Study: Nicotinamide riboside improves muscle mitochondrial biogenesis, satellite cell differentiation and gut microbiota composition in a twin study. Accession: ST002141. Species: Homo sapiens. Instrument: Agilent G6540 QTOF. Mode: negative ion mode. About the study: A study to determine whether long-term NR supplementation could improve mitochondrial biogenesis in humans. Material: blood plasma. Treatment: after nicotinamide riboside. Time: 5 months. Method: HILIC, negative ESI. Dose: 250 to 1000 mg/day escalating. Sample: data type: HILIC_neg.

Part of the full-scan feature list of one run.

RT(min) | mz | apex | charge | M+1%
3.37 | 482.559 | 1.1e3 | - | -
3.37 | 438.992 | 1.1e3 | - | -
3.37 | 184.832 | 9.9e2 | - | -
3.37 | 780.290 | 8.7e2 | - | -
3.37 | 480.561 | 8.7e2 | - | -
3.38 | 376.990 | 1.2e3 | - | -
3.38 | 558.489 | 1.1e3 | - | -
3.38 | 514.998 | 1.1e3 | - | -
3.38 | 600.998 | 1.0e3 | - | -
3.38 | 240.988 | 1.0e3 | - | -
3.38 | 392.990 | 1.0e3 | - | -
3.38 | 256.768 | 9.9e2 | - | -
3.38 | 652.999 | 9.7e2 | - | -
3.38 | 482.991 | 9.5e2 | - | -
3.38 | 444.995 | 9.1e2 | - | -
3.38 | 292.986 | 9.1e2 | - | -
3.39 | 294.987 | 1.2e3 | - | -
3.39 | 546.994 | 1.2e3 | - | -
3.39 | 334.997 | 1.2e3 | - | -
3.39 | 632.998 | 1.2e3 | - | -
3.39 | 408.989 | 1.1e3 | - | -
3.39 | 396.996 | 1.1e3 | - | -
3.39 | 162.839 | 1.1e3 | - | -
3.39 | 531.002 | 1.1e3 | - | -
3.39 | 604.998 | 1.1e3 | - | -
3.39 | 436.991 | 1.0e3 | - | -
3.39 | 380.997 | 1.0e3 | - | -
3.39 | 607.000 | 1.0e3 | - | -
3.39 | 780.284 | 1.0e3 | - | -
3.39 | 398.996 | 9.9e2 | - | -
3.39 | 256.987 | 9.8e2 | - | -
3.39 | 782.283 | 9.1e2 | - | -
3.39 | 587.001 | 8.8e2 | - | -
3.39 | 775.008 | 8.6e2 | - | -
3.40 | 260.761 | 1.3e3 | - | -
3.40 | 656.998 | 1.3e3 | - | -
3.40 | 487.002 | 1.2e3 | - | -
3.40 | 706.354 | 1.2e3 | - | -
3.40 | 160.842 | 1.2e3 | - | -
3.40 | 484.992 | 1.1e3 | - | -
3.40 | 412.996 | 1.1e3 | - | -
3.40 | 244.990 | 1.1e3 | - | -
3.40 | 1008.071 | 1.1e3 | - | -
3.40 | 592.998 | 1.1e3 | - | -
3.40 | 540.996 | 1.1e3 | - | -
3.40 | 619.000 | 1.1e3 | - | -
3.40 | 492.993 | 1.1e3 | - | -
3.40 | 340.999 | 1.0e3 | - | -
3.40 | 513.000 | 1.0e3 | - | -
3.40 | 583.001 | 1.0e3 | - | -
3.40 | 494.994 | 1.0e3 | - | -
3.40 | 640.993 | 9.9e2 | - | -
3.40 | 300.992 | 9.9e2 | - | -
3.40 | 713.003 | 9.7e2 | - | -
3.40 | 316.994 | 9.7e2 | - | -
3.40 | 637.004 | 9.7e2 | - | -
3.40 | 701.003 | 9.4e2 | - | -
3.40 | 631.003 | 9.3e2 | - | -
3.40 | 304.989 | 9.0e2 | - | -
3.40 | 404.997 | 9.0e2 | - | -
3.40 | 610.997 | 8.7e2 | - | -
3.40 | 911.010 | 8.2e2 | - | -
3.41 | 630.423 | 1.3e3 | - | -
3.41 | 580.999 | 1.2e3 | - | -
3.41 | 386.992 | 1.2e3 | - | -
3.41 | 402.992 | 1.1e3 | - | -
3.41 | 244.988 | 1.1e3 | - | -
3.41 | 388.999 | 1.1e3 | - | -
3.41 | 406.999 | 1.1e3 | - | -
3.41 | 444.988 | 1.1e3 | - | -
3.41 | 685.000 | 1.0e3 | - | -
3.41 | 630.997 | 9.7e2 | - | -
3.41 | 542.998 | 9.3e2 | - | -
3.41 | 635.004 | 8.8e2 | - | -
3.41 | 727.004 | 8.7e2 | - | -
3.41 | 554.492 | 8.5e2 | - | -
3.41 | 362.995 | 8.5e2 | - | -
3.42 | 554.998 | 1.3e3 | - | -
3.42 | 498.999 | 1.3e3 | - | -
3.42 | 366.999 | 1.2e3 | - | -
3.42 | 300.995 | 1.2e3 | - | -
3.42 | 334.694 | 1.2e3 | - | -
3.42 | 370.994 | 1.2e3 | - | -
3.42 | 660.998 | 1.1e3 | - | -
3.42 | 550.996 | 1.1e3 | - | -
3.42 | 596.998 | 1.1e3 | - | -
3.42 | 667.001 | 1.1e3 | - | -
3.42 | 594.998 | 1.1e3 | - | -
3.42 | 478.996 | 1.0e3 | - | -
3.42 | 526.996 | 1.0e3 | - | -
3.42 | 649.002 | 9.8e2 | - | -
3.42 | 642.998 | 9.6e2 | - | -
3.42 | 763.001 | 9.4e2 | - | -
3.42 | 678.999 | 9.0e2 | - | -
3.42 | 286.989 | 8.7e2 | - | -
3.42 | 242.991 | 8.7e2 | - | -
3.42 | 220.988 | 8.6e2 | - | -
3.42 | 696.999 | 8.5e2 | - | -
3.43 | 418.994 | 1.3e3 | - | -
3.43 | 518.992 | 1.3e3 | - | -
